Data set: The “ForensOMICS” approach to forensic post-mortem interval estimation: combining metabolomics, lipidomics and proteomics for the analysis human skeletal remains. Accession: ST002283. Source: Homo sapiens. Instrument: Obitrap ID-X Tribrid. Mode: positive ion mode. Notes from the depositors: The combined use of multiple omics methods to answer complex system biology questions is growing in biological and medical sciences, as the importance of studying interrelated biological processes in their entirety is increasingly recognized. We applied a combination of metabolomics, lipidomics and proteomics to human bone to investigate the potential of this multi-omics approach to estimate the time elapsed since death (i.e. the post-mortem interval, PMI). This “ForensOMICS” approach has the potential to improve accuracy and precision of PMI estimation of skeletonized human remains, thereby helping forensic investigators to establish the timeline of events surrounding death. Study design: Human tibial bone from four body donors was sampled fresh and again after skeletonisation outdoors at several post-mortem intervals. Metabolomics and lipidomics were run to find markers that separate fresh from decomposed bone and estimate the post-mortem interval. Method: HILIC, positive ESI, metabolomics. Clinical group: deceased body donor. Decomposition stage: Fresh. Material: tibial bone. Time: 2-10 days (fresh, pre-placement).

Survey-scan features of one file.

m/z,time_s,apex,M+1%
100.1818,131,1.2e5,-
395.2404,131,1.1e5,-
102.6258,131,1.1e5,-
241.1540,131,1.0e5,-
817.6432,131,9.9e4,-
384.2225,131,9.4e4,-
268.1283,131,8.5e4,-
311.1956,131,8.2e4,-
375.2136,131,8.0e4,-
184.1325,131,7.5e4,-
239.1382,132,2.2e5,-
368.4247,132,2.0e5,-
103.0749,132,1.9e5,-
265.1456,132,1.9e5,-
344.2090,132,9.7e4,-
147.1010,132,9.1e4,-
120.0552,132,7.5e4,-
340.3566,132,3.7e5,31
229.1175,132,2.9e5,-
165.1115,132,2.5e5,-
592.0765,132,1.3e5,-
197.0913,132,1.2e5,-
253.1636,133,2.6e5,-
261.1258,133,1.2e5,-
270.1901,133,1.1e5,-
388.2357,134,4.0e5,17
312.3614,134,3.4e5,-
494.8106,134,3.0e5,-
911.6263,134,1.3e5,-
505.3159,134,1.1e5,-
255.1694,134,1.1e5,-
428.2479,134,1.0e5,-
606.7508,134,8.1e4,-
453.7840,134,8.1e4,-
630.7691,134,8.0e4,-
637.7813,134,3.7e5,-
342.3723,134,2.9e5,23
314.2163,134,1.7e5,-
969.6672,134,1.6e5,-
353.1979,134,1.4e5,-
270.3146,134,1.3e5,-
573.7299,134,1.1e5,-
297.1901,134,1.1e5,-
432.2613,135,4.2e5,25
270.1439,135,3.6e5,-
223.1531,135,2.8e5,-
114.0908,135,1.2e5,-
527.3280,135,8.3e4,-
257.0986,135,2.4e5,-
358.2427,135,2.1e5,-
186.1117,135,1.9e5,-
117.1017,135,1.7e5,-
217.1061,135,1.7e5,-
203.0806,135,1.5e5,-
710.9972,135,1.5e5,-
139.0860,135,1.4e5,-
267.1578,135,1.1e5,-
114.0544,135,1.1e5,-
243.1330,135,8.4e4,-
348.2526,135,8.4e4,-
195.1121,135,8.0e4,-
292.1260,135,7.9e4,-
476.2871,136,3.5e5,22
933.1374,136,3.3e5,-
286.3093,136,1.6e5,-
156.0649,136,1.3e5,-
732.5081,136,1.1e5,108
674.4665,136,1.1e5,72
314.1698,136,9.4e4,-
200.1274,136,8.7e4,-
588.4055,136,8.6e4,98
240.1584,136,3.1e5,-
402.2688,136,1.8e5,-
312.3249,136,1.1e5,-
144.0648,137,1.5e5,-
185.0912,138,1.1e5,-
140.0700,138,7.5e4,-
149.0703,139,7.4e4,-
228.2676,139,3.6e5,-
696.4818,139,2.8e5,-
520.3127,139,2.8e5,-
822.0690,139,2.7e5,-
356.3514,139,2.4e5,-
844.0822,139,2.2e5,-
718.4923,139,2.0e5,-
776.5338,139,2.0e5,99
762.5182,139,1.9e5,-
798.5471,139,1.8e5,55
446.2948,139,1.8e5,-
920.6845,139,1.7e5,-
252.1583,139,1.6e5,-
755.0227,139,1.6e5,-
526.4295,139,1.5e5,-
226.1177,139,1.5e5,-
493.6489,139,1.5e5,-
564.3383,139,1.5e5,-
570.4557,139,1.5e5,-
640.5340,139,1.3e5,-
800.5583,139,1.3e5,-
617.7560,139,1.3e5,-
700.5544,139,1.1e5,-
341.1562,139,1.1e5,-
301.1634,139,1.0e5,-
490.3205,139,8.8e4,-
599.8798,139,8.3e4,-
603.0809,139,8.2e4,85
288.1543,139,8.1e4,-
144.1013,139,7.9e4,-
571.3541,139,7.5e4,-
194.1168,139,7.2e4,-
285.1299,140,1.8e5,-
400.3778,141,2.9e5,19
657.7879,141,1.7e5,-
215.1018,141,1.5e5,-
820.5599,141,8.7e4,-
286.2731,141,8.6e4,-
135.0547,141,8.4e4,-
784.5318,141,7.2e4,-
227.1382,142,3.7e5,12
219.1735,142,1.5e5,-
273.1799,142,1.2e5,-
514.0090,142,1.2e5,-
501.0139,142,1.1e5,-
244.2051,142,1.0e5,-
582.7364,142,1.0e5,-
295.1622,142,8.2e4,-
282.0737,144,1.3e5,-
129.1017,144,9.3e4,-
213.1226,144,1.7e5,-
725.8331,144,1.3e5,-
169.0965,144,7.6e4,-
835.5832,145,4.4e5,92
734.0178,145,4.4e5,54
689.9913,145,4.4e5,-
432.2793,145,4.3e5,-
476.3054,145,4.2e5,-
601.9393,145,4.2e5,41
814.0721,145,4.1e5,-
388.2536,145,4.1e5,21
579.9262,145,4.0e5,-
372.3466,145,3.8e5,-
799.5548,145,3.6e5,-
520.3313,145,3.4e5,-
660.4826,145,3.3e5,53
344.2271,145,3.2e5,-
491.3727,145,3.1e5,41
857.5963,145,3.0e5,100
326.3770,145,2.8e5,-
535.9002,145,2.5e5,40
505.8898,145,2.4e5,36
879.6094,145,2.4e5,77
768.5222,145,2.2e5,128
622.4371,145,2.2e5,-
756.5319,145,2.2e5,-
621.3908,145,2.0e5,67
572.4301,145,2.0e5,-
904.6899,145,2.0e5,59
550.4171,145,2.0e5,-
522.9995,145,2.0e5,123
711.1579,145,1.9e5,-
581.1504,145,1.9e5,-
709.4434,145,1.9e5,-
999.1761,145,1.9e5,-
567.3594,145,1.8e5,-
549.0604,145,1.7e5,-
749.0355,145,1.7e5,-
876.6584,145,1.7e5,62
508.3242,145,1.6e5,62
559.3877,145,1.6e5,-
580.8999,145,1.6e5,-
570.1443,145,1.5e5,-
712.5061,145,1.5e5,-
728.5861,145,1.5e5,-
229.1539,145,1.4e5,-
665.9191,145,1.4e5,-
608.3834,145,1.4e5,-
558.8866,145,1.4e5,-
832.6331,145,1.4e5,-
946.1496,145,1.4e5,-
865.5937,145,1.3e5,-
909.6202,145,1.3e5,-
797.4952,145,1.3e5,58
788.6068,145,1.3e5,58
537.6747,145,1.2e5,-
125.0704,145,1.2e5,-
372.2490,145,1.2e5,-
508.4556,145,1.2e5,-
552.3502,145,1.2e5,123
663.4520,145,1.1e5,-
744.5815,145,1.1e5,-
594.9445,145,1.1e5,-
250.1428,145,1.1e5,-
753.4689,145,1.1e5,106
215.9776,145,1.0e5,-
371.2272,145,1.0e5,-
445.2873,145,1.0e5,-
512.4142,145,1.0e5,-
244.1647,145,9.8e4,-
993.7457,145,9.6e4,-
370.2329,145,9.5e4,-
